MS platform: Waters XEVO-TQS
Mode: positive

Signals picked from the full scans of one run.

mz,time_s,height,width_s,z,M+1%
70.155,525,9.4e6,10,-,-
132.213,525,9.1e6,20,-,-
103.202,525,8.4e6,16,-,-
143.804,525,7.8e6,24,-,-
56.001,527,1.7e7,18,-,-
56.257,527,1.5e7,10,-,-
87.511,527,1.5e7,12,-,-
59.459,527,1.4e7,8,-,-
56.321,527,1.4e7,10,-,-
120.557,527,1.3e7,35,-,-
130.420,527,1.3e7,59,-,-
279.690,527,1.1e7,31,-,-
179.538,527,1.1e7,10,-,-
127.218,527,1.1e7,39,-,-
59.075,527,1.1e7,8,-,-
74.318,527,1.0e7,12,-,-
84.757,527,1.0e7,20,-,-
72.268,527,1.0e7,8,-,-
142.267,527,1.0e7,22,-,-
139.770,527,9.7e6,18,-,-
146.750,527,9.5e6,37,-,-
139.065,527,9.5e6,45,-,-
142.011,527,9.2e6,24,-,-
121.326,527,9.2e6,22,-,-
144.060,527,9.2e6,86,-,-
171.469,527,9.1e6,24,-,-
192.026,527,9.1e6,59,-,-
158.918,527,9.0e6,24,-,-
117.611,527,9.0e6,10,-,-
125.745,527,9.0e6,51,-,-
142.780,527,9.0e6,49,-,-
88.215,527,9.0e6,14,-,-
102.049,527,8.8e6,16,-,-
103.010,527,8.7e6,33,-,-
102.177,527,8.5e6,37,-,-
101.985,527,8.5e6,29,-,-
132.149,527,8.2e6,20,-,-
156.932,527,8.1e6,16,-,-
116.010,527,8.1e6,24,-,-
60.420,529,1.9e7,10,-,-
